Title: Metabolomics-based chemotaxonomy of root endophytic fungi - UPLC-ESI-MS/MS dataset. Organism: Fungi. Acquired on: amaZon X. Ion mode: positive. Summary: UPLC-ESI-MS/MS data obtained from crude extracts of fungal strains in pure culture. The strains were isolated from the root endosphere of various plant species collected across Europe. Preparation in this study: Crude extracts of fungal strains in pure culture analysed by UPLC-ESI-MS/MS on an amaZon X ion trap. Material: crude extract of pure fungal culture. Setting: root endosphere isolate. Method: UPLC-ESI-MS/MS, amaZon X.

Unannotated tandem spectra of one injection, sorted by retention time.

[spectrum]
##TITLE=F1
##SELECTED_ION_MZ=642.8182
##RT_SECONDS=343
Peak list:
Masse 322.0590 Int. 8
Masse 323.0925 Int. 8
Masse 411.2018 Int. 91
Masse 412.1174 Int. 12
Masse 480.9834 Int. 10
Masse 488.1102 Int. 15
Masse 501.0961 Int. 10
Masse 536.3754 Int. 9
Masse 605.1699 Int. 9
Masse 623.1299 Int. 100
Masse 624.1317 Int. 56
Masse 625.0968 Int. 35
Masse 625.7194 Int. 8
Masse 626.3297 Int. 18

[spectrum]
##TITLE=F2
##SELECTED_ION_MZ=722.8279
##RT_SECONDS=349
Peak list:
Masse 366.3083 Int. 2
Masse 380.3185 Int. 9
Masse 381.3071 Int. 4
Masse 398.3378 Int. 50
Masse 399.3216 Int. 16
Masse 400.3374 Int. 3
Masse 560.3311 Int. 100
Masse 560.6151 Int. 4
Masse 561.2897 Int. 38
Masse 562.3088 Int. 7

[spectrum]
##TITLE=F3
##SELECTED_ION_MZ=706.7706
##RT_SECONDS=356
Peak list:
Masse 366.2471 Int. 4
Masse 380.3014 Int. 5
Masse 381.2262 Int. 3
Masse 398.3172 Int. 41
Masse 399.4035 Int. 9
Masse 560.3257 Int. 100
Masse 561.3105 Int. 45
Masse 562.2892 Int. 5

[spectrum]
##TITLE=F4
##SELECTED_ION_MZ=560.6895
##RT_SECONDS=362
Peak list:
Masse 366.3102 Int. 2
Masse 367.3784 Int. 3
Masse 380.2739 Int. 10
Masse 381.3247 Int. 3
Masse 398.3211 Int. 100
Masse 399.3081 Int. 24
Masse 400.3035 Int. 4
Masse 542.2798 Int. 3
Masse 543.3171 Int. 2

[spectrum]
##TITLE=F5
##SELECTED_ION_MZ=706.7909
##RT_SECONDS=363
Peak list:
Masse 380.3321 Int. 3
Masse 398.3322 Int. 37
Masse 399.3028 Int. 9
Masse 559.2634 Int. 2
Masse 560.3384 Int. 100
Masse 561.3022 Int. 35
Masse 562.3375 Int. 6
Masse 687.4680 Int. 2
Masse 688.1446 Int. 2

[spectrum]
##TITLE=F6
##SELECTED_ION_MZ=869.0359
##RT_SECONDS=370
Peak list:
Masse 380.3762 Int. 10
Masse 398.3378 Int. 51
Masse 399.3049 Int. 18
Masse 560.3754 Int. 7
Masse 704.3077 Int. 4
Masse 706.4000 Int. 100
Masse 707.3786 Int. 47
Masse 708.3523 Int. 9
Masse 722.3987 Int. 93
Masse 723.4111 Int. 41
Masse 724.3367 Int. 6
Masse 848.4182 Int. 3
Masse 849.0663 Int. 4
Masse 866.4529 Int. 10

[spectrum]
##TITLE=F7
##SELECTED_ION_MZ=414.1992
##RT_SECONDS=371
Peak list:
Masse 126.1520 Int. 9
Masse 145.1247 Int. 7
Masse 157.0738 Int. 11
Masse 195.1057 Int. 15
Masse 248.0754 Int. 9
Masse 251.1312 Int. 18
Masse 269.1094 Int. 8
Masse 382.2643 Int. 37
Masse 383.2945 Int. 14
Masse 394.2065 Int. 20
Masse 395.2474 Int. 12
Masse 396.2930 Int. 100
Masse 397.2262 Int. 63
Masse 412.2854 Int. 40

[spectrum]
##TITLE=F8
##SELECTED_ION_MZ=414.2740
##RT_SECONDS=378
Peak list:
Masse 161.1739 Int. 4
Masse 210.1105 Int. 3
Masse 237.1396 Int. 3
Masse 253.1253 Int. 4
Masse 355.0541 Int. 3
Masse 358.3057 Int. 3
Masse 370.1772 Int. 3
Masse 382.2009 Int. 4
Masse 394.2578 Int. 3
Masse 395.1351 Int. 12
Masse 396.2977 Int. 100
Masse 397.2304 Int. 35
Masse 398.2782 Int. 5
Masse 412.2918 Int. 37

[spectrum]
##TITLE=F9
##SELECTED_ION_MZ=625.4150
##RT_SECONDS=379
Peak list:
Masse 364.0121 Int. 8
Masse 460.0540 Int. 7
Masse 462.1297 Int. 8
Masse 488.1275 Int. 100
Masse 489.1165 Int. 29
Masse 490.1341 Int. 7
Masse 566.1183 Int. 5
Masse 567.0328 Int. 4
Masse 588.1115 Int. 4
Masse 589.2222 Int. 7
Masse 606.1807 Int. 10
Masse 607.2833 Int. 52
Masse 608.1112 Int. 15
Masse 608.3910 Int. 8

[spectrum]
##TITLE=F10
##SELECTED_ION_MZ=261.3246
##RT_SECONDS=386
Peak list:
Masse 147.0134 Int. 4
Masse 150.1058 Int. 3
Masse 175.0311 Int. 19
Masse 201.0426 Int. 7
Masse 203.0786 Int. 9
Masse 203.9438 Int. 4
Masse 214.9956 Int. 5
Masse 215.2330 Int. 5
Masse 218.0127 Int. 3
Masse 219.0215 Int. 100
Masse 231.0145 Int. 29
Masse 240.9632 Int. 4
Masse 241.1529 Int. 7
Masse 243.0821 Int. 5

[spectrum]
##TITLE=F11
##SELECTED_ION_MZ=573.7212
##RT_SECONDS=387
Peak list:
Masse 317.9924 Int. 26
Masse 401.0218 Int. 36
Masse 418.0110 Int. 40
Masse 427.0518 Int. 48
Masse 445.0877 Int. 71
Masse 447.0532 Int. 30
Masse 516.0575 Int. 32
Masse 517.0256 Int. 47
Masse 530.0497 Int. 25
Masse 531.0249 Int. 44
Masse 542.3187 Int. 100
Masse 543.3563 Int. 30
Masse 545.0728 Int. 37
Masse 554.1496 Int. 41

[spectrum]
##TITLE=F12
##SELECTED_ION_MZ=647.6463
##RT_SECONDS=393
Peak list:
Masse 500.2816 Int. 8
Masse 557.2723 Int. 25
Masse 558.3767 Int. 7
Masse 575.3057 Int. 9
Masse 583.2845 Int. 5
Masse 585.2020 Int. 17
Masse 601.3134 Int. 16
Masse 602.3408 Int. 7
Masse 603.2861 Int. 100
Masse 604.2644 Int. 34
Masse 611.2704 Int. 9
Masse 619.3535 Int. 10
Masse 629.2673 Int. 80
Masse 630.3227 Int. 26

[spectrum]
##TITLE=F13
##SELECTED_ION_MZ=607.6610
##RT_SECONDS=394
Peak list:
Masse 292.0989 Int. 2
Masse 393.1907 Int. 5
Masse 476.2563 Int. 13
Masse 477.2368 Int. 5
Masse 478.1926 Int. 3
Masse 544.2700 Int. 2
Masse 563.3364 Int. 2
Masse 571.3230 Int. 4
Masse 579.3406 Int. 3
Masse 589.2897 Int. 100
Masse 590.2620 Int. 29
Masse 591.2743 Int. 5

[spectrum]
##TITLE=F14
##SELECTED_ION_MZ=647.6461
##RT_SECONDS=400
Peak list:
Masse 500.2773 Int. 7
Masse 557.3026 Int. 26
Masse 558.2959 Int. 10
Masse 575.3230 Int. 11
Masse 585.2571 Int. 19
Masse 586.3092 Int. 6
Masse 601.3062 Int. 19
Masse 602.3549 Int. 6
Masse 603.2558 Int. 100
Masse 604.2609 Int. 33
Masse 611.3096 Int. 11
Masse 619.3260 Int. 15
Masse 629.2658 Int. 81
Masse 630.2789 Int. 32

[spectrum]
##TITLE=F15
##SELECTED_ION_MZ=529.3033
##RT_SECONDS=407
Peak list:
Masse 285.0276 Int. 3
Masse 366.1396 Int. 2
Masse 367.0715 Int. 2
Masse 398.3017 Int. 2
Masse 441.1930 Int. 100
Masse 442.1786 Int. 19
Masse 443.1417 Int. 4
Masse 493.0999 Int. 3
Masse 497.1032 Int. 3
Masse 510.1037 Int. 4
Masse 511.1209 Int. 12
Masse 512.9930 Int. 3

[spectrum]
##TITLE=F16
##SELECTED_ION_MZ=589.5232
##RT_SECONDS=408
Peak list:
Masse 181.0963 Int. 13
Masse 209.0939 Int. 17
Masse 268.0742 Int. 8
Masse 293.9421 Int. 5
Masse 294.1376 Int. 5
Masse 321.3247 Int. 4
Masse 322.1491 Int. 100
Masse 323.1750 Int. 15
Masse 381.1920 Int. 17
Masse 392.6698 Int. 6
Masse 393.1513 Int. 49
Masse 394.1605 Int. 10
Masse 555.1420 Int. 5
Masse 571.2216 Int. 3

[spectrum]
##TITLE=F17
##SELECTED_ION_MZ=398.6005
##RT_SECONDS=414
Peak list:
Masse 140.9619 Int. 41
Masse 142.0151 Int. 53
Masse 145.1450 Int. 33
Masse 147.0731 Int. 64
Masse 157.0993 Int. 100
Masse 157.9906 Int. 32
Masse 171.1163 Int. 38
Masse 184.9399 Int. 73
Masse 197.0837 Int. 91
Masse 198.9293 Int. 29
Masse 234.1158 Int. 54
Masse 253.1015 Int. 95
Masse 327.1985 Int. 79
Masse 368.1473 Int. 40

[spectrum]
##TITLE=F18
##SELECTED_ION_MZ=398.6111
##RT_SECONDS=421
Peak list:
Masse 126.1031 Int. 42
Masse 133.1191 Int. 60
Masse 142.0385 Int. 37
Masse 145.0292 Int. 50
Masse 157.0476 Int. 81
Masse 159.0795 Int. 57
Masse 183.1377 Int. 34
Masse 253.1421 Int. 61
Masse 327.2191 Int. 100
Masse 353.0357 Int. 33
Masse 354.1553 Int. 35
Masse 382.2538 Int. 61
Masse 383.2335 Int. 80
Masse 396.3157 Int. 36

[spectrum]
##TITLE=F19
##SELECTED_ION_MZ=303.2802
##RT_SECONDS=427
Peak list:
Masse 119.1186 Int. 2
Masse 121.1458 Int. 3
Masse 137.0788 Int. 13
Masse 153.0630 Int. 2
Masse 165.0163 Int. 94
Masse 166.0199 Int. 10
Masse 177.0218 Int. 10
Masse 239.1019 Int. 3
Masse 241.0647 Int. 4
Masse 259.1170 Int. 72
Masse 260.0876 Int. 7
Masse 267.0501 Int. 3
Masse 285.1149 Int. 100
Masse 286.1198 Int. 17

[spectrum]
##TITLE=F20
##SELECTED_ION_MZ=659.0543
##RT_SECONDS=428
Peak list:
Masse 381.9566 Int. 9
Masse 476.0479 Int. 12
Masse 502.1382 Int. 8
Masse 520.0148 Int. 100
Masse 521.0474 Int. 43
Masse 571.2811 Int. 14
Masse 599.2532 Int. 10
Masse 614.1335 Int. 10
Masse 615.1293 Int. 13
Masse 617.2726 Int. 42
Masse 639.0880 Int. 9
Masse 640.1423 Int. 27
Masse 641.1775 Int. 13
Masse 643.2941 Int. 38

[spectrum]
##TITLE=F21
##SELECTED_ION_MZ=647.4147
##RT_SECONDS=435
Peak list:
Masse 421.1941 Int. 24
Masse 557.3151 Int. 20
Masse 558.3131 Int. 13
Masse 585.2184 Int. 19
Masse 601.3658 Int. 17
Masse 602.2799 Int. 11
Masse 603.2590 Int. 100
Masse 604.2697 Int. 29
Masse 611.0845 Int. 11
Masse 619.3223 Int. 18
Masse 628.1935 Int. 17
Masse 629.2229 Int. 69
Masse 630.2853 Int. 32
Masse 631.2388 Int. 19

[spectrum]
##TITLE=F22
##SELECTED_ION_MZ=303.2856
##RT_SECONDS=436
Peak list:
Masse 119.0815 Int. 3
Masse 121.1450 Int. 5
Masse 137.0604 Int. 15
Masse 165.0435 Int. 95
Masse 166.0460 Int. 8
Masse 176.9913 Int. 9
Masse 179.0846 Int. 5
Masse 257.0896 Int. 6
Masse 259.0852 Int. 90
Masse 260.1210 Int. 9
Masse 267.0928 Int. 3
Masse 283.1678 Int. 3
Masse 285.0867 Int. 100
Masse 286.1065 Int. 14

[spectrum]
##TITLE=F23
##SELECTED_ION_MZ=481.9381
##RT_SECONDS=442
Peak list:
Masse 165.0288 Int. 11
Masse 191.0547 Int. 15
Masse 391.1436 Int. 18
Masse 409.1421 Int. 12
Masse 419.1508 Int. 10
Masse 421.1568 Int. 15
Masse 425.1172 Int. 11
Masse 435.1374 Int. 80
Masse 436.1017 Int. 20
Masse 437.1333 Int. 30
Masse 447.1434 Int. 34
Masse 463.0966 Int. 67
Masse 464.1321 Int. 22
Masse 465.1296 Int. 100

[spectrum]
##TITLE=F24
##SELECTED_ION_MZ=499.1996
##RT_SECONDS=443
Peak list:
Masse 191.0104 Int. 8
Masse 285.1267 Int. 81
Masse 286.1019 Int. 17
Masse 411.1746 Int. 17
Masse 419.1662 Int. 13
Masse 437.1398 Int. 100
Masse 438.1559 Int. 27
Masse 453.1119 Int. 8
Masse 455.1653 Int. 29
Masse 463.1536 Int. 13
Masse 479.0861 Int. 8
Masse 481.1330 Int. 67
Masse 482.1408 Int. 21
Masse 483.1077 Int. 12

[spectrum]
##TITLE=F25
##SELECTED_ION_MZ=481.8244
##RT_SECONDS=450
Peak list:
Masse 161.1008 Int. 11
Masse 191.0920 Int. 18
Masse 283.0876 Int. 11
Masse 325.0717 Int. 49
Masse 395.1321 Int. 27
Masse 419.1328 Int. 23
Masse 421.1437 Int. 35
Masse 422.1913 Int. 13
Masse 435.1024 Int. 16
Masse 437.1615 Int. 30
Masse 445.0706 Int. 10
Masse 463.1414 Int. 100
Masse 464.1401 Int. 29
Masse 465.1278 Int. 48

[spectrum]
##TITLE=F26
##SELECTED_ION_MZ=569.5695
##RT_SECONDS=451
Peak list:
Masse 353.1572 Int. 16
Masse 509.2698 Int. 100
Masse 510.2357 Int. 29
Masse 511.2864 Int. 6

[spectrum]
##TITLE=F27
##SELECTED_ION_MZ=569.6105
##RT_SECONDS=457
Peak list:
Masse 353.1530 Int. 15
Masse 354.1478 Int. 4
Masse 509.2710 Int. 100
Masse 510.2421 Int. 28
Masse 511.2061 Int. 5
Masse 550.1809 Int. 5
Masse 551.1719 Int. 4

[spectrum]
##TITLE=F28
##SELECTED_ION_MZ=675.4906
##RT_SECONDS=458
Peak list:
Masse 528.3231 Int. 9
Masse 585.2880 Int. 23
Masse 586.2954 Int. 13
Masse 603.3491 Int. 8
Masse 613.3146 Int. 19
Masse 629.3185 Int. 16
Masse 630.3367 Int. 13
Masse 631.2632 Int. 100
Masse 632.2883 Int. 36
Masse 633.2993 Int. 9
Masse 639.3550 Int. 12
Masse 647.3600 Int. 18
Masse 657.2847 Int. 66
Masse 658.3603 Int. 26

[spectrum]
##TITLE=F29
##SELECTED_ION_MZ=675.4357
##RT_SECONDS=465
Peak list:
Masse 528.3232 Int. 12
Masse 534.3796 Int. 7
Masse 585.3342 Int. 27
Masse 613.3058 Int. 17
Masse 629.3394 Int. 19
Masse 630.3710 Int. 7
Masse 631.2742 Int. 100
Masse 632.2917 Int. 37
Masse 633.3154 Int. 7
Masse 639.3009 Int. 10
Masse 647.3684 Int. 13
Masse 657.3091 Int. 77
Masse 658.3081 Int. 26
Masse 659.3522 Int. 7

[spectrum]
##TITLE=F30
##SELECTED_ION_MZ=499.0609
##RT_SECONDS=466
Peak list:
Masse 191.0172 Int. 13
Masse 285.1140 Int. 100
Masse 286.1268 Int. 17
Masse 421.1013 Int. 8
Masse 435.1166 Int. 11
Masse 437.1480 Int. 72
Masse 438.1650 Int. 24
Masse 453.1488 Int. 31
Masse 455.1662 Int. 11
Masse 463.1397 Int. 14
Masse 465.1333 Int. 9
Masse 479.1025 Int. 27
Masse 481.1292 Int. 53
Masse 482.1400 Int. 10

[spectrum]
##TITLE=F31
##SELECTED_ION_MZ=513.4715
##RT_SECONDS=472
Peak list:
Masse 191.0266 Int. 6
Masse 285.1236 Int. 17
Masse 286.1159 Int. 3
Masse 437.1914 Int. 21
Masse 438.1856 Int. 6
Masse 463.1400 Int. 76
Masse 464.1267 Int. 32
Masse 465.1407 Int. 4
Masse 481.1247 Int. 63
Masse 482.0869 Int. 18
Masse 483.1449 Int. 4
Masse 495.1200 Int. 100
Masse 496.1171 Int. 28
Masse 497.1276 Int. 7

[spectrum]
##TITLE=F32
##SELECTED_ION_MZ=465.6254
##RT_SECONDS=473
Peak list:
Masse 165.0288 Int. 14
Masse 191.0378 Int. 30
Masse 192.0640 Int. 6
Masse 283.0553 Int. 11
Masse 285.0790 Int. 14
Masse 297.1278 Int. 11
Masse 325.1089 Int. 100
Masse 326.0911 Int. 19
Masse 421.1429 Int. 11
Masse 429.1472 Int. 6
Masse 437.1289 Int. 8
Masse 447.1273 Int. 57
Masse 448.1336 Int. 22
Masse 449.1617 Int. 42

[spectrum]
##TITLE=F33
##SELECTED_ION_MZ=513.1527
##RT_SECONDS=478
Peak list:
Masse 267.0681 Int. 100
Masse 268.0599 Int. 16
Masse 269.0762 Int. 4
Masse 285.1088 Int. 31
Masse 286.1131 Int. 5
Masse 437.1774 Int. 19
Masse 463.1263 Int. 41
Masse 464.0863 Int. 16
Masse 465.1607 Int. 4
Masse 481.1219 Int. 42
Masse 482.1376 Int. 16
Masse 495.1443 Int. 99
Masse 496.1190 Int. 29
Masse 497.1714 Int. 11

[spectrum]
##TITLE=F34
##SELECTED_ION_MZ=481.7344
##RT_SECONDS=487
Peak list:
Masse 191.0711 Int. 8
Masse 211.1437 Int. 2
Masse 285.1241 Int. 31
Masse 297.1959 Int. 3
Masse 325.1121 Int. 2
Masse 353.1826 Int. 14
Masse 377.1493 Int. 7
Masse 395.2061 Int. 70
Masse 403.1704 Int. 5
Masse 421.1423 Int. 100
Masse 437.1362 Int. 4
Masse 439.1973 Int. 11
Masse 463.1180 Int. 4
Masse 465.0898 Int. 55

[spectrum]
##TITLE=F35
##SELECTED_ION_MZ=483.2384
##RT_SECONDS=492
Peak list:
Masse 285.1124 Int. 22
Masse 286.1813 Int. 4
Masse 297.0866 Int. 3
Masse 353.1829 Int. 8
Masse 377.1949 Int. 6
Masse 395.1848 Int. 100
Masse 396.2105 Int. 23
Masse 421.1627 Int. 77
Masse 422.1459 Int. 29
Masse 423.1600 Int. 5
Masse 439.1726 Int. 19
Masse 440.1581 Int. 3
Masse 465.1084 Int. 97
Masse 466.1382 Int. 18

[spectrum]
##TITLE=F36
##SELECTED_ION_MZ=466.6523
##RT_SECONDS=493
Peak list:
Masse 191.0658 Int. 4
Masse 257.1617 Int. 2
Masse 283.1408 Int. 2
Masse 285.1290 Int. 6
Masse 299.0991 Int. 3
Masse 325.1230 Int. 14
Masse 326.0694 Int. 4
Masse 421.1326 Int. 12
Masse 422.1881 Int. 3
Masse 431.1531 Int. 2
Masse 447.1662 Int. 9
Masse 448.1563 Int. 3
Masse 449.1518 Int. 100
Masse 450.1419 Int. 26

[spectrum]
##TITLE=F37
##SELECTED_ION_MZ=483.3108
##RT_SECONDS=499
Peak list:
Masse 191.0400 Int. 5
Masse 285.1097 Int. 31
Masse 286.1453 Int. 6
Masse 353.2310 Int. 10
Masse 377.1921 Int. 6
Masse 395.1864 Int. 100
Masse 396.1736 Int. 28
Masse 421.1728 Int. 61
Masse 422.1487 Int. 24
Masse 438.1535 Int. 5
Masse 439.1356 Int. 22
Masse 440.1891 Int. 6
Masse 465.1035 Int. 86
Masse 466.1231 Int. 19

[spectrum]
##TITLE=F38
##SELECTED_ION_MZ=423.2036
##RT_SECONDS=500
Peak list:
Masse 191.0318 Int. 44
Masse 211.0291 Int. 10
Masse 215.1347 Int. 12
Masse 257.1562 Int. 10
Masse 269.0724 Int. 16
Masse 285.1318 Int. 100
Masse 286.0588 Int. 13
Masse 297.1256 Int. 10
Masse 351.1593 Int. 10
Masse 375.1313 Int. 21
Masse 379.1263 Int. 14
Masse 403.1417 Int. 23
Masse 404.1199 Int. 18
Masse 405.1896 Int. 16

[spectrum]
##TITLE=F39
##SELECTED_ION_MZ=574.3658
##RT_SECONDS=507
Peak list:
Masse 191.0583 Int. 4
Masse 285.1255 Int. 51
Masse 286.1417 Int. 11
Masse 421.1713 Int. 100
Masse 422.1798 Int. 24
Masse 423.1827 Int. 3
Masse 447.1034 Int. 23
Masse 448.1381 Int. 4
Masse 465.1093 Int. 26
Masse 466.1580 Int. 6
Masse 530.2152 Int. 6
Masse 556.1273 Int. 4
Masse 557.1970 Int. 2

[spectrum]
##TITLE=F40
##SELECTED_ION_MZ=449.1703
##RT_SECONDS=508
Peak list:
Masse 135.0946 Int. 8
Masse 163.0688 Int. 11
Masse 165.0879 Int. 8
Masse 191.0369 Int. 54
Masse 215.1627 Int. 8
Masse 245.1100 Int. 9
Masse 283.0531 Int. 17
Masse 285.1175 Int. 74
Masse 297.1469 Int. 10
Masse 403.1479 Int. 19
Masse 421.1274 Int. 22
Masse 429.1865 Int. 10
Masse 431.1369 Int. 100
Masse 432.1334 Int. 36

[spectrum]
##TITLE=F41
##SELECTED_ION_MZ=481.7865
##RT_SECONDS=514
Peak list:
Masse 191.0324 Int. 4
Masse 285.0875 Int. 4
Masse 395.1878 Int. 8
Masse 419.1757 Int. 3
Masse 421.1682 Int. 21
Masse 422.1261 Int. 4
Masse 437.1606 Int. 7
Masse 445.0887 Int. 2
Masse 449.1729 Int. 3
Masse 463.1364 Int. 100
Masse 464.1304 Int. 29
Masse 465.0800 Int. 10

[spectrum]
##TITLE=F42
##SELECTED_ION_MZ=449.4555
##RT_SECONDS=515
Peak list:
Masse 177.0610 Int. 2
Masse 191.0492 Int. 11
Masse 203.0534 Int. 2
Masse 257.0799 Int. 2
Masse 284.1472 Int. 3
Masse 285.1323 Int. 22
Masse 286.1107 Int. 3
Masse 297.0957 Int. 4
Masse 403.0988 Int. 3
Masse 421.1565 Int. 6
Masse 422.1019 Int. 2
Masse 431.1382 Int. 100
Masse 432.1344 Int. 27
Masse 433.1123 Int. 3

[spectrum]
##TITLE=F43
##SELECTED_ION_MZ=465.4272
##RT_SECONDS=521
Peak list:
Masse 163.0885 Int. 5
Masse 165.0475 Int. 7
Masse 177.0735 Int. 4
Masse 191.0151 Int. 33
Masse 283.1052 Int. 5
Masse 301.0764 Int. 4
Masse 393.2036 Int. 5
Masse 401.0786 Int. 10
Masse 419.1260 Int. 10
Masse 429.0962 Int. 12
Masse 437.1682 Int. 10
Masse 447.1280 Int. 100
Masse 448.1222 Int. 32
Masse 449.1463 Int. 8

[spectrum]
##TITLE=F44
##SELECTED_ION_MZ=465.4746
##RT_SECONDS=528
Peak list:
Masse 163.0729 Int. 7
Masse 189.0769 Int. 6
Masse 191.0279 Int. 26
Masse 283.0585 Int. 6
Masse 323.1281 Int. 7
Masse 403.1731 Int. 7
Masse 409.1823 Int. 5
Masse 419.1519 Int. 11
Masse 421.1525 Int. 15
Masse 429.1407 Int. 12
Masse 437.1968 Int. 10
Masse 447.1432 Int. 100
Masse 448.1693 Int. 27
Masse 449.1265 Int. 24

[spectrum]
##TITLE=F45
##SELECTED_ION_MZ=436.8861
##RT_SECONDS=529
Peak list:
Masse 153.0672 Int. 6
Masse 163.1074 Int. 8
Masse 177.0624 Int. 4
Masse 191.0653 Int. 33
Masse 192.0940 Int. 5
Masse 257.1097 Int. 5
Masse 269.0520 Int. 4
Masse 283.1328 Int. 8
Masse 285.1171 Int. 100
Masse 286.0898 Int. 18
Masse 297.1066 Int. 6
Masse 417.1017 Int. 7
Masse 419.1298 Int. 28
Masse 420.1159 Int. 5

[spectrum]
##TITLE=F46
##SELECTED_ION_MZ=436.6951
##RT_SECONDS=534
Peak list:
Masse 135.0703 Int. 5
Masse 153.0010 Int. 5
Masse 163.0879 Int. 8
Masse 177.0487 Int. 8
Masse 191.0366 Int. 34
Masse 257.0537 Int. 6
Masse 269.1336 Int. 7
Masse 271.0244 Int. 6
Masse 283.0876 Int. 12
Masse 285.1127 Int. 100
Masse 286.0682 Int. 13
Masse 297.1345 Int. 5
Masse 417.1011 Int. 14
Masse 419.1050 Int. 24

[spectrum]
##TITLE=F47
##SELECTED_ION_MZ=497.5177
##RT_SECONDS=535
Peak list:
Masse 285.1393 Int. 11
Masse 421.1537 Int. 70
Masse 422.1656 Int. 19
Masse 423.1852 Int. 4
Masse 447.1184 Int. 7
Masse 453.1961 Int. 69
Masse 454.1552 Int. 15
Masse 455.1225 Int. 3
Masse 461.0784 Int. 2
Masse 465.1139 Int. 30
Masse 466.1129 Int. 8
Masse 479.1168 Int. 100
Masse 480.1098 Int. 32
Masse 481.1174 Int. 8

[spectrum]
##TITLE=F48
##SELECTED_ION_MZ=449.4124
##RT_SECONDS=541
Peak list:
Masse 165.0497 Int. 8
Masse 177.0564 Int. 9
Masse 191.0176 Int. 50
Masse 215.0272 Int. 8
Masse 231.0891 Int. 7
Masse 283.0861 Int. 10
Masse 284.1578 Int. 11
Masse 285.1114 Int. 100
Masse 286.1247 Int. 14
Masse 297.0760 Int. 15
Masse 421.1516 Int. 25
Masse 422.1783 Int. 8
Masse 431.1405 Int. 71
Masse 432.1486 Int. 16

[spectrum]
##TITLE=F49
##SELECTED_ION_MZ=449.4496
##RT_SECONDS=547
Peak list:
Masse 163.0893 Int. 13
Masse 165.0738 Int. 10
Masse 177.0696 Int. 12
Masse 191.0822 Int. 57
Masse 245.1078 Int. 11
Masse 283.1706 Int. 14
Masse 284.1103 Int. 10
Masse 285.1002 Int. 100
Masse 286.0928 Int. 19
Masse 297.0732 Int. 17
Masse 421.2068 Int. 27
Masse 422.1686 Int. 10
Masse 431.1454 Int. 92
Masse 432.1521 Int. 30

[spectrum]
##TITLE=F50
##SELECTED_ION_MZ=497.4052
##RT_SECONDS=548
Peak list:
Masse 191.0530 Int. 2
Masse 285.1314 Int. 14
Masse 286.1836 Int. 3
Masse 393.2220 Int. 2
Masse 403.2332 Int. 3
Masse 411.2216 Int. 3
Masse 421.1871 Int. 75
Masse 422.1915 Int. 26
Masse 423.1573 Int. 4
Masse 435.1588 Int. 3
Masse 453.2025 Int. 100
Masse 454.1536 Int. 28
Masse 465.1043 Int. 17
Masse 466.1025 Int. 3

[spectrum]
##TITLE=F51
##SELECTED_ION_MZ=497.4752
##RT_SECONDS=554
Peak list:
Masse 285.0966 Int. 12
Masse 286.1727 Int. 3
Masse 403.1765 Int. 8
Masse 421.1790 Int. 93
Masse 422.1808 Int. 28
Masse 423.1217 Int. 4
Masse 435.1752 Int. 4
Masse 453.1817 Int. 100
Masse 454.2198 Int. 30
Masse 455.1269 Int. 2
Masse 465.1218 Int. 19
Masse 466.0733 Int. 4
Masse 479.1664 Int. 2

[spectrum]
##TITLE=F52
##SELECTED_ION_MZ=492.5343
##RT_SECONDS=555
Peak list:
Masse 258.0861 Int. 2
Masse 276.0347 Int. 3
Masse 294.0642 Int. 2
Masse 438.2591 Int. 3
Masse 456.2852 Int. 32
Masse 457.2611 Int. 12
Masse 458.2866 Int. 4
Masse 474.2690 Int. 100
Masse 475.2463 Int. 27
Masse 476.2990 Int. 5

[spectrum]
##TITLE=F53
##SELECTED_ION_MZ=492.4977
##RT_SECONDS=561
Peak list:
Masse 258.0307 Int. 2
Masse 276.1245 Int. 4
Masse 438.2376 Int. 3
Masse 456.3067 Int. 31
Masse 457.2934 Int. 14
Masse 458.2407 Int. 2
Masse 473.1153 Int. 3
Masse 474.2871 Int. 100
Masse 475.2530 Int. 33
Masse 476.3278 Int. 6

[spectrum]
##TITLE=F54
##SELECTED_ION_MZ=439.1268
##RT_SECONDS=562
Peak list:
Masse 161.1135 Int. 36
Masse 191.0334 Int. 27
Masse 257.0788 Int. 7
Masse 279.1495 Int. 6
Masse 285.0891 Int. 100
Masse 286.0681 Int. 22
Masse 297.0486 Int. 7
Masse 303.0394 Int. 12
Masse 395.1654 Int. 13
Masse 396.2228 Int. 8
Masse 419.1386 Int. 38
Masse 420.1727 Int. 13
Masse 421.1877 Int. 38
Masse 422.1584 Int. 11

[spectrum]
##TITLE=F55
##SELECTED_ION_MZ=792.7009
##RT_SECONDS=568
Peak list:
Masse 728.3280 Int. 100
Masse 729.2733 Int. 49
Masse 730.2410 Int. 11

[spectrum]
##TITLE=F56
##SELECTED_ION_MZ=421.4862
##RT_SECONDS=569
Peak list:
Masse 135.1010 Int. 3
Masse 163.0630 Int. 5
Masse 177.0450 Int. 3
Masse 191.0544 Int. 16
Masse 192.0239 Int. 3
Masse 244.0976 Int. 2
Masse 257.1029 Int. 3
Masse 285.1295 Int. 100
Masse 286.1151 Int. 16
Masse 297.0494 Int. 6

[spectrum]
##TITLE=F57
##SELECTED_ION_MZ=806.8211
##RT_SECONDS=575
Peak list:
Masse 742.3199 Int. 100
Masse 743.2651 Int. 42
Masse 744.2966 Int. 12

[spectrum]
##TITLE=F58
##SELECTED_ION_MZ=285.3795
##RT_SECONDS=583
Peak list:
Masse 117.1400 Int. 9
Masse 119.1046 Int. 20
Masse 121.1380 Int. 27
Masse 137.0553 Int. 16
Masse 165.0443 Int. 100
Masse 165.9915 Int. 9
Masse 177.0139 Int. 55
Masse 179.0437 Int. 18
Masse 191.0263 Int. 14
Masse 197.0832 Int. 12
Masse 239.0844 Int. 12
Masse 243.0459 Int. 8
Masse 257.1020 Int. 10
Masse 267.1122 Int. 17

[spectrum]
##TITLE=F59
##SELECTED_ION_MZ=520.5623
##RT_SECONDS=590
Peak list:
Masse 184.0434 Int. 27
Masse 185.0319 Int. 2
Masse 236.1555 Int. 2
Masse 475.1517 Int. 3
Masse 477.1368 Int. 3
Masse 502.2723 Int. 100
Masse 503.2898 Int. 29
Masse 504.1235 Int. 2
Masse 504.4839 Int. 2

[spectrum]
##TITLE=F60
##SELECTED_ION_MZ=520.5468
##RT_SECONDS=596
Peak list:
Masse 184.0409 Int. 18
Masse 309.9937 Int. 4
Masse 365.9966 Int. 4
Masse 422.2925 Int. 6
Masse 440.2229 Int. 11
Masse 475.1657 Int. 12
Masse 477.1756 Int. 4
Masse 482.5860 Int. 14
Masse 491.1698 Int. 4
Masse 501.2344 Int. 15
Masse 502.2065 Int. 100
Masse 503.2284 Int. 46
Masse 504.0040 Int. 6
Masse 504.2886 Int. 10

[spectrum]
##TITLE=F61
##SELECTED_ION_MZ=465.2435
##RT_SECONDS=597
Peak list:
Masse 177.0422 Int. 13
Masse 191.0513 Int. 83
Masse 285.1089 Int. 92
Masse 286.0748 Int. 22
Masse 301.1001 Int. 17
Masse 403.1921 Int. 18
Masse 419.1337 Int. 33
Masse 420.1635 Int. 23
Masse 421.1414 Int. 59
Masse 422.2422 Int. 13
Masse 437.1454 Int. 41
Masse 445.1336 Int. 23
Masse 447.1257 Int. 100
Masse 448.1348 Int. 30

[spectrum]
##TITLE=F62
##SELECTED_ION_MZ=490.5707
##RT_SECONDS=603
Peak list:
Masse 230.0463 Int. 3
Masse 256.0687 Int. 4
Masse 274.0927 Int. 3
Masse 292.0878 Int. 5
Masse 298.1093 Int. 2
Masse 316.1298 Int. 2
Masse 436.2945 Int. 16
Masse 437.3253 Int. 6
Masse 454.2841 Int. 84
Masse 455.2870 Int. 31
Masse 456.2520 Int. 3
Masse 472.2793 Int. 100
Masse 473.2486 Int. 31
Masse 474.2752 Int. 4

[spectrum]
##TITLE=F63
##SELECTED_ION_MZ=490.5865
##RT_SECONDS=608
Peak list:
Masse 230.0371 Int. 4
Masse 256.0817 Int. 4
Masse 274.0291 Int. 2
Masse 292.1202 Int. 3
Masse 298.1152 Int. 3
Masse 316.1133 Int. 5
Masse 436.2434 Int. 14
Masse 437.2680 Int. 7
Masse 454.2570 Int. 93
Masse 455.2129 Int. 22
Masse 456.2895 Int. 8
Masse 472.2753 Int. 100
Masse 473.2536 Int. 28
Masse 474.2314 Int. 3

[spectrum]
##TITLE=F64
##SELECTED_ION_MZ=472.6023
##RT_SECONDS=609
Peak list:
Masse 274.0948 Int. 4
Masse 316.1354 Int. 12
Masse 342.1750 Int. 2
Masse 454.2891 Int. 100
Masse 455.2632 Int. 35
Masse 456.2702 Int. 6

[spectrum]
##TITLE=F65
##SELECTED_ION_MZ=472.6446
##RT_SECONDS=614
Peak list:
Masse 274.1012 Int. 3
Masse 316.1466 Int. 10
Masse 317.1331 Int. 3
Masse 342.1830 Int. 4
Masse 454.2610 Int. 100
Masse 455.2272 Int. 32
Masse 456.2229 Int. 7

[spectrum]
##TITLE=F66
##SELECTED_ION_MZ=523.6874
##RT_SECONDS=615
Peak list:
Masse 184.0078 Int. 83
Masse 185.0607 Int. 10
Masse 244.0957 Int. 39
Masse 262.0906 Int. 63
Masse 263.1424 Int. 13
Masse 280.1461 Int. 16
Masse 362.1715 Int. 53
Masse 447.1667 Int. 42
Masse 448.1802 Int. 23
Masse 479.1767 Int. 100
Masse 480.2359 Int. 31
Masse 504.3119 Int. 73
Masse 505.3268 Int. 35
Masse 506.2834 Int. 13

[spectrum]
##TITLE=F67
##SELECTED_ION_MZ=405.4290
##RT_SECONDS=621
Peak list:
Masse 157.1052 Int. 9
Masse 159.1162 Int. 5
Masse 211.1191 Int. 4
Masse 279.2336 Int. 4
Masse 284.2044 Int. 4
Masse 285.1124 Int. 4
Masse 293.0163 Int. 6
Masse 343.1482 Int. 5
Masse 345.2098 Int. 100
Masse 346.1778 Int. 16
Masse 374.1302 Int. 18
Masse 375.0855 Int. 7
Masse 386.1782 Int. 4
Masse 387.2438 Int. 6

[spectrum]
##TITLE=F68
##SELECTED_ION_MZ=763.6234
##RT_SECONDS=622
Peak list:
Masse 449.1936 Int. 14
Masse 658.2891 Int. 23
Masse 659.2872 Int. 16
Masse 681.3370 Int. 16
Masse 682.3672 Int. 15
Masse 699.4230 Int. 23
Masse 700.3461 Int. 17
Masse 701.4021 Int. 12
Masse 717.3057 Int. 15
Masse 719.2973 Int. 13
Masse 725.3199 Int. 13
Masse 743.3582 Int. 100
Masse 744.3329 Int. 64
Masse 745.2427 Int. 21

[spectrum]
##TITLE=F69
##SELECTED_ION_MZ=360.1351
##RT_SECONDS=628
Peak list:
Masse 119.0765 Int. 3
Masse 156.0528 Int. 3
Masse 170.0530 Int. 5
Masse 175.1366 Int. 18
Masse 177.1927 Int. 8
Masse 186.0536 Int. 4
Masse 187.0879 Int. 2
Masse 203.2381 Int. 3
Masse 314.1698 Int. 2
Masse 318.2077 Int. 3
Masse 332.1747 Int. 35
Masse 333.2021 Int. 9
Masse 342.1457 Int. 100
Masse 343.1666 Int. 13

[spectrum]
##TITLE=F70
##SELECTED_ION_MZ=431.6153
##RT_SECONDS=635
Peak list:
Masse 261.1252 Int. 4
Masse 310.2140 Int. 3
Masse 311.2406 Int. 6
Masse 371.2155 Int. 49
Masse 372.2079 Int. 12
Masse 398.3637 Int. 11
Masse 399.3419 Int. 3
Masse 409.7457 Int. 20
Masse 410.2530 Int. 16
Masse 413.1247 Int. 100
Masse 413.6668 Int. 3
Masse 414.1640 Int. 31
Masse 415.2444 Int. 4
Masse 421.2011 Int. 5

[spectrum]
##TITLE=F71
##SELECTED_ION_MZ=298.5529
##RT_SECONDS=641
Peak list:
Masse 163.0841 Int. 21
Masse 165.0637 Int. 28
Masse 219.2406 Int. 24
Masse 225.2078 Int. 6
Masse 228.9902 Int. 25
Masse 257.0529 Int. 32
Masse 270.8615 Int. 6
Masse 273.7714 Int. 25
Masse 278.0836 Int. 15
Masse 279.1829 Int. 100
Masse 279.9863 Int. 4
Masse 280.2423 Int. 23

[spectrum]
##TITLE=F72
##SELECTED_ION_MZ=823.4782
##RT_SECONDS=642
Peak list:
Masse 266.0810 Int. 10
Masse 384.1779 Int. 51
Masse 385.1716 Int. 16
Masse 400.1561 Int. 36
Masse 401.1491 Int. 8
Masse 402.1332 Int. 6
Masse 545.2001 Int. 12
Masse 561.2021 Int. 24
Masse 562.2053 Int. 8
Masse 645.2717 Int. 29
Masse 646.2695 Int. 8
Masse 661.2256 Int. 100
Masse 662.2328 Int. 30
Masse 663.2703 Int. 6

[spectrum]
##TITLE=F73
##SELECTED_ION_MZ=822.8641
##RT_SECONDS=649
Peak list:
Masse 384.1537 Int. 64
Masse 385.1391 Int. 14
Masse 400.1317 Int. 35
Masse 401.1122 Int. 11
Masse 545.1455 Int. 12
Masse 561.1724 Int. 39
Masse 562.1426 Int. 10
Masse 645.2365 Int. 43
Masse 646.2504 Int. 18
Masse 661.2196 Int. 100
Masse 662.2546 Int. 31
Masse 663.2580 Int. 16
Masse 764.2511 Int. 16
Masse 765.3509 Int. 7

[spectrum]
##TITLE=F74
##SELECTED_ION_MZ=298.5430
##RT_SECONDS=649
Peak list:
Masse 113.9906 Int. 31
Masse 119.0213 Int. 15
Masse 126.9313 Int. 7
Masse 183.1508 Int. 100
Masse 184.1773 Int. 16
Masse 227.1464 Int. 17
Masse 228.9910 Int. 29
Masse 235.1780 Int. 18
Masse 239.1143 Int. 7
Masse 253.2719 Int. 28
Masse 278.1154 Int. 28
Masse 278.9283 Int. 12
Masse 279.2094 Int. 83
Masse 280.3328 Int. 15

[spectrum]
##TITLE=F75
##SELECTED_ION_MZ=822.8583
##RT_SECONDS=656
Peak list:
Masse 266.1230 Int. 10
Masse 384.1477 Int. 74
Masse 385.1550 Int. 15
Masse 400.1423 Int. 39
Masse 402.1334 Int. 11
Masse 545.2570 Int. 13
Masse 561.2089 Int. 26
Masse 645.2733 Int. 35
Masse 646.2285 Int. 12
Masse 661.2458 Int. 100
Masse 662.2460 Int. 34
Masse 663.2497 Int. 68
Masse 764.2985 Int. 62
Masse 765.2888 Int. 25

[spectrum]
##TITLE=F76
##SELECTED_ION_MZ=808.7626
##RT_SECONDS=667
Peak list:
Masse 266.0479 Int. 11
Masse 384.1491 Int. 21
Masse 386.1345 Int. 24
Masse 404.1597 Int. 15
Masse 547.1769 Int. 15
Masse 563.1918 Int. 25
Masse 603.2778 Int. 8
Masse 647.2112 Int. 92
Masse 648.1926 Int. 30
Masse 649.2578 Int. 7
Masse 736.2656 Int. 9
Masse 764.3326 Int. 100
Masse 765.2953 Int. 37
Masse 766.3176 Int. 10

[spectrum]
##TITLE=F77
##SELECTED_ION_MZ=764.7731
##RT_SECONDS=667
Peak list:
Masse 370.1507 Int. 29
Masse 445.1548 Int. 44
Masse 517.2361 Int. 100
Masse 518.1945 Int. 28
Masse 545.2092 Int. 58
Masse 546.1805 Int. 18
Masse 617.2411 Int. 83
Masse 618.1979 Int. 29
Masse 646.1981 Int. 49
Masse 647.1641 Int. 17
Masse 664.2063 Int. 16
Masse 692.2050 Int. 73
Masse 693.1911 Int. 23
Masse 708.1273 Int. 10

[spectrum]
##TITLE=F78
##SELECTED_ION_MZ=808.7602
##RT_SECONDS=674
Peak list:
Masse 266.0869 Int. 7
Masse 384.1591 Int. 12
Masse 386.1496 Int. 15
Masse 388.1421 Int. 8
Masse 547.1898 Int. 5
Masse 549.2004 Int. 6
Masse 563.1941 Int. 10
Masse 603.1956 Int. 5
Masse 647.2304 Int. 100
Masse 648.2357 Int. 38
Masse 736.2855 Int. 6
Masse 764.2767 Int. 43
Masse 765.2558 Int. 17
Masse 806.3107 Int. 8

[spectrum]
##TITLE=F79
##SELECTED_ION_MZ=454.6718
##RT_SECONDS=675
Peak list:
Masse 218.0402 Int. 2
Masse 230.0553 Int. 32
Masse 231.0743 Int. 4
Masse 244.0680 Int. 2
Masse 256.0612 Int. 14
Masse 257.0097 Int. 3
Masse 258.0697 Int. 4
Masse 286.1371 Int. 7
Masse 298.1078 Int. 5
Masse 314.0723 Int. 4
Masse 342.0710 Int. 2
Masse 436.2654 Int. 100
Masse 437.2374 Int. 33
Masse 438.2858 Int. 5

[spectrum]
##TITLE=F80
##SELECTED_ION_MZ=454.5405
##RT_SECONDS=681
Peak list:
Masse 218.0023 Int. 3
Masse 230.0607 Int. 33
Masse 231.0589 Int. 8
Masse 244.0289 Int. 4
Masse 256.0240 Int. 9
Masse 258.1291 Int. 3
Masse 286.0835 Int. 11
Masse 298.1580 Int. 6
Masse 314.1321 Int. 4
Masse 324.1667 Int. 3
Masse 422.1975 Int. 4
Masse 436.2748 Int. 100
Masse 437.2569 Int. 39
Masse 438.2410 Int. 8

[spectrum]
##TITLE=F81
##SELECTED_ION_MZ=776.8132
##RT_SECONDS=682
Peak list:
Masse 266.1230 Int. 16
Masse 356.1230 Int. 60
Masse 370.1460 Int. 21
Masse 384.1692 Int. 44
Masse 445.1714 Int. 16
Masse 517.2267 Int. 51
Masse 531.1865 Int. 28
Masse 545.1616 Int. 45
Masse 559.1561 Int. 16
Masse 617.2039 Int. 100
Masse 618.2000 Int. 13
Masse 631.2072 Int. 29
Masse 756.2576 Int. 16
Masse 757.2715 Int. 25

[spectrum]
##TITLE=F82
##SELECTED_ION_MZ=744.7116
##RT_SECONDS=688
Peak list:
Masse 322.1399 Int. 25
Masse 384.1269 Int. 45
Masse 385.1436 Int. 18
Masse 483.2180 Int. 67
Masse 484.2355 Int. 22
Masse 511.2042 Int. 100
Masse 512.2116 Int. 27
Masse 531.2030 Int. 21
Masse 583.2098 Int. 100
Masse 584.2416 Int. 28
Masse 597.2373 Int. 23
Masse 631.1769 Int. 23
Masse 645.2379 Int. 30
Masse 672.2424 Int. 17

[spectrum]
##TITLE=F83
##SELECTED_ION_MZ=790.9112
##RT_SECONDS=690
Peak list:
Masse 266.1041 Int. 19
Masse 298.0535 Int. 12
Masse 370.1425 Int. 42
Masse 384.1495 Int. 74
Masse 531.2032 Int. 100
Masse 532.1835 Int. 11
Masse 545.2207 Int. 11
Masse 559.1741 Int. 71
Masse 631.2179 Int. 94
Masse 632.2098 Int. 11
Masse 645.2507 Int. 37
Masse 770.2667 Int. 12
Masse 771.3070 Int. 41
Masse 772.2738 Int. 13

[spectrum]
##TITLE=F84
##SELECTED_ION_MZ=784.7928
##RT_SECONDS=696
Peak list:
Masse 234.1290 Int. 6
Masse 244.0620 Int. 48
Masse 245.1503 Int. 5
Masse 262.0759 Int. 100
Masse 263.0870 Int. 12
Masse 362.1919 Int. 15
Masse 441.2909 Int. 5
Masse 495.1647 Int. 8
Masse 523.2876 Int. 19
Masse 541.2212 Int. 14
Masse 623.2867 Int. 7
Masse 624.2073 Int. 5
Masse 756.3304 Int. 9
Masse 757.2526 Int. 5

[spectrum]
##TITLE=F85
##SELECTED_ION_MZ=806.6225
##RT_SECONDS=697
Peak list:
Masse 266.1049 Int. 14
Masse 268.1534 Int. 3
Masse 284.0674 Int. 7
Masse 302.0902 Int. 2
Masse 384.1716 Int. 89
Masse 385.1533 Int. 14
Masse 402.1745 Int. 7
Masse 545.2167 Int. 41
Masse 546.1795 Int. 9
Masse 547.2868 Int. 2
Masse 563.2669 Int. 3
Masse 645.2407 Int. 100
Masse 646.2090 Int. 23
Masse 647.2329 Int. 4

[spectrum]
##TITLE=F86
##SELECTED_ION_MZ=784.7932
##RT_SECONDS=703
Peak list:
Masse 234.1114 Int. 11
Masse 244.1103 Int. 40
Masse 245.0942 Int. 8
Masse 262.1066 Int. 100
Masse 263.0826 Int. 11
Masse 280.1120 Int. 7
Masse 362.1726 Int. 12
Masse 441.2547 Int. 5
Masse 495.2565 Int. 8
Masse 523.2069 Int. 26
Masse 524.2067 Int. 11
Masse 541.1494 Int. 14
Masse 623.1860 Int. 9
Masse 756.3554 Int. 10

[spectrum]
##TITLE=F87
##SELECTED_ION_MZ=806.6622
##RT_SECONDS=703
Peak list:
Masse 266.0893 Int. 11
Masse 267.1192 Int. 2
Masse 284.0991 Int. 4
Masse 384.1563 Int. 92
Masse 385.1579 Int. 19
Masse 386.1305 Int. 2
Masse 402.1558 Int. 6
Masse 545.1979 Int. 39
Masse 546.1704 Int. 10
Masse 547.1772 Int. 2
Masse 645.2480 Int. 100
Masse 646.2254 Int. 31
Masse 647.1952 Int. 4
Masse 786.3235 Int. 3

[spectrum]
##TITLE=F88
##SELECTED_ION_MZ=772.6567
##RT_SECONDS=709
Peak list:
Masse 266.1527 Int. 13
Masse 284.0222 Int. 6
Masse 350.1943 Int. 40
Masse 384.1511 Int. 82
Masse 385.1402 Int. 22
Masse 402.2043 Int. 7
Masse 511.2494 Int. 36
Masse 512.2351 Int. 11
Masse 545.2118 Int. 15
Masse 546.1677 Int. 7
Masse 611.2622 Int. 100
Masse 612.2797 Int. 26
Masse 645.2221 Int. 43
Masse 646.1812 Int. 13

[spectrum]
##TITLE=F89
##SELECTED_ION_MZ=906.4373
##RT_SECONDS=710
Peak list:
Masse 266.9595 Int. 31
Masse 599.6155 Int. 67
Masse 600.0579 Int. 27
Masse 621.0848 Int. 49
Masse 628.3677 Int. 40
Masse 639.6345 Int. 23
Masse 690.4282 Int. 44
Masse 690.7140 Int. 39
Masse 692.7402 Int. 29
Masse 784.0536 Int. 25
Masse 784.4312 Int. 68
Masse 849.1800 Int. 54
Masse 858.2044 Int. 100
Masse 859.1781 Int. 26

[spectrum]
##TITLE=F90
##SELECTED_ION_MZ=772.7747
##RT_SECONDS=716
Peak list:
Masse 232.1962 Int. 5
Masse 266.0872 Int. 10
Masse 284.0767 Int. 7
Masse 350.1633 Int. 41
Masse 384.1542 Int. 74
Masse 385.1671 Int. 17
Masse 511.2404 Int. 26
Masse 512.2604 Int. 7
Masse 545.2214 Int. 12
Masse 546.1758 Int. 5
Masse 611.2540 Int. 100
Masse 612.2274 Int. 23
Masse 645.1852 Int. 38
Masse 646.2126 Int. 15

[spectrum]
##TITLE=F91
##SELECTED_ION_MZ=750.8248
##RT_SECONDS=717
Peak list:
Masse 210.0862 Int. 31
Masse 228.1365 Int. 23
Masse 234.0654 Int. 9
Masse 244.1244 Int. 99
Masse 245.1092 Int. 14
Masse 262.1130 Int. 100
Masse 263.0338 Int. 13
Masse 362.1021 Int. 12
Masse 489.2300 Int. 27
Masse 507.1807 Int. 19
Masse 523.1428 Int. 8
Masse 589.2640 Int. 8
Masse 623.2521 Int. 7
Masse 722.3267 Int. 15
